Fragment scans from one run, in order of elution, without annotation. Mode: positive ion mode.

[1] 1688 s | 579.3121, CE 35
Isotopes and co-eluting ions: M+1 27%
strong (>30%): 186.0440 333.3022 432.3108 561.3262
medium (5-30%): 219.2103 246.9977 276.1515 298.1637 304.1135 343.2390 414.2944 450.2304 480.3215 543.2805 544.4583 562.4340 569.9423
weak (<5%): 315.0938 433.1557

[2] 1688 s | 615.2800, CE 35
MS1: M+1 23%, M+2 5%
strong (>30%): 247.1454 351.2751 369.2311 466.3160 597.3811
medium (5-30%): 222.0957 240.1474 323.3317 358.2042 371.4318 373.2141 376.1594 484.3671 509.9931 532.9207 579.2962 596.7089 606.3570
weak (<5%): 223.1684 565.6616

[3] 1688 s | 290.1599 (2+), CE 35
strong (>30%): 247.0436 333.2194 480.3238
medium (5-30%): 219.0854 248.0378 334.3137 481.4439

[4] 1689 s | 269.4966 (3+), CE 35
strong (>30%): 354.4206
medium (5-30%): 280.8382

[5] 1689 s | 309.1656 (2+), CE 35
strong (>30%): 201.0082 417.3250
medium (5-30%): 173.1193 300.3607 418.3339 546.4412
weak (<5%): 486.3822

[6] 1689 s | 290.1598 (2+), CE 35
strong (>30%): 247.0163 333.2151 480.3227
medium (5-30%): 219.0615 248.0852 334.2085 481.3926

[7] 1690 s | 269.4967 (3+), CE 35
strong (>30%): 354.3914
medium (5-30%): 280.7899

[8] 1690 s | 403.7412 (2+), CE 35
strong (>30%): 354.2864 560.4267 707.4794
medium (5-30%): 219.0936 247.0269 345.2558 386.3223 395.0532 443.2998 561.4210 590.3881 689.5117 708.5504
weak (<5%): 119.9859 345.9415 354.8879

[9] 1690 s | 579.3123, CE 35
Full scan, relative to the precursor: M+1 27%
strong (>30%): 186.0893 333.2081 432.3276 561.3802
medium (5-30%): 219.1658 247.0685 276.2066 304.1680 315.3399 334.1938 343.3496 344.3402 414.2513 415.3909 433.2322 450.4210 480.3304 481.4827 543.5413 544.4415 545.4542 562.4750
weak (<5%): 298.2152

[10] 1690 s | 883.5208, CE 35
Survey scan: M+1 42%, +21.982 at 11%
strong (>30%): 442.0336 681.0439 771.5999 810.6805 851.9809 857.2776
medium (5-30%): 546.0493 557.6965 637.7947 642.5467 690.0007 691.5424 709.4863 769.1920 781.8585 786.6966 805.1367 821.0913 839.7602 848.4650 866.4121 867.3358
weak (<5%): 633.1305 729.5933

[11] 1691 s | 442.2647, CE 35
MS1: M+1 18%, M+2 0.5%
strong (>30%): 230.0972
weak (<5%): 213.0688

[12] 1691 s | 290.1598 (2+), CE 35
strong (>30%): 247.0328 333.2138 480.3176
medium (5-30%): 219.0878 248.1201 334.2738 481.2205

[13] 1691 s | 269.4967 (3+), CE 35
strong (>30%): 354.4283
medium (5-30%): 280.8484

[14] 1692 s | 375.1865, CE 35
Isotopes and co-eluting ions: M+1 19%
strong (>30%): 357.1312
medium (5-30%): 244.0425 339.0796 340.1342

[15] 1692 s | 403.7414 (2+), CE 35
strong (>30%): 354.4260 560.4083
medium (5-30%): 219.0771 246.8885 345.3943 386.4487 394.9026 395.5799 443.3374 561.5003 689.4682 707.5181 708.6368
weak (<5%): 690.5451

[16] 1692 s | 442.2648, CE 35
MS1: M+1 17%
strong (>30%): 230.0905
weak (<5%): 213.1119

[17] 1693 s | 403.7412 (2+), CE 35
strong (>30%): 560.4177 707.4874
medium (5-30%): 219.1282 247.0070 354.2639 354.9207 386.2096 395.0883 443.3108 561.4045 689.4971 708.4619
weak (<5%): 345.3947

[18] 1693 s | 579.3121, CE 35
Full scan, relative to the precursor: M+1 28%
strong (>30%): 186.1388 333.2275 432.2596 561.4195
medium (5-30%): 187.0797 219.1343 247.0158 276.2977 304.0986 305.1702 334.2820 343.2357 414.2683 415.4137 433.2402 450.3544 480.3503 543.4108 544.3858 545.4030 562.4974
weak (<5%): 298.3303 299.2471 344.2283 481.2705

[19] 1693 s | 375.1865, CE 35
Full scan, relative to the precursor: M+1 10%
strong (>30%): 357.1577
medium (5-30%): 244.0213 339.1393 340.1607

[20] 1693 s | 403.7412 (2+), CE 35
strong (>30%): 354.2659 560.4420 561.4310 707.4767
medium (5-30%): 219.1325 247.0304 345.4550 354.9248 386.1515 395.1445 443.3467 689.4668 690.5093 708.6210
weak (<5%): 246.3539 395.8288 542.4049 562.5457

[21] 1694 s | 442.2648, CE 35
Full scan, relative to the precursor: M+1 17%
strong (>30%): 230.1063

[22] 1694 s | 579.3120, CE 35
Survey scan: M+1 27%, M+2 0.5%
strong (>30%): 186.1035 333.1995 432.2971 544.3564 561.4025
medium (5-30%): 219.1093 246.9652 276.1801 304.1750 334.3091 343.3165 414.3237 415.3397 433.3141 450.3101 480.3182 481.2203 543.5180 545.3790 562.4521
weak (<5%): 187.1108 297.3377 298.1038 305.1488

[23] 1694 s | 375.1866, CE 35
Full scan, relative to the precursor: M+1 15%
strong (>30%): 357.1288
medium (5-30%): 244.1142 339.1428 340.2011

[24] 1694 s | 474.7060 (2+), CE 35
strong (>30%): 425.8991
medium (5-30%): 246.1709 262.1479 456.2627 457.2394 765.4130
weak (<5%): 245.0176 342.2054 766.5842

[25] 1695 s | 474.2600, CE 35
strong (>30%): 262.0969 425.7929
medium (5-30%): 245.0718 246.0753 327.2234 342.1678 456.1521 457.3126

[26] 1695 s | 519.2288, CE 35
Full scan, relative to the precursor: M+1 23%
strong (>30%): 259.1485 277.1236 354.1847 372.1561 483.2010 501.2747
medium (5-30%): 225.0207 241.0676 465.2613
weak (<5%): 197.1584 243.0717 326.2039

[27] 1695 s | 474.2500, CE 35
strong (>30%): 262.0927 425.8018
medium (5-30%): 245.0756 246.2259 327.1669 342.1570 417.0329 456.2104 457.2159
weak (<5%): 228.1053

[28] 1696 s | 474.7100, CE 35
strong (>30%): 425.8932
medium (5-30%): 245.1700 246.1162 262.0958 327.2897 456.2233 457.2750
weak (<5%): 342.1210

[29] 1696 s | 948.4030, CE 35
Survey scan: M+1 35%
strong (>30%): 850.4791

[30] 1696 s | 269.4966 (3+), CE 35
strong (>30%): 354.4670
medium (5-30%): 280.8543
weak (<5%): 247.0501

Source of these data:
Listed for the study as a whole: food metagenome, blank sample
Acquired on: LTQ-FT (Thermo Fisher Scientific)
Sample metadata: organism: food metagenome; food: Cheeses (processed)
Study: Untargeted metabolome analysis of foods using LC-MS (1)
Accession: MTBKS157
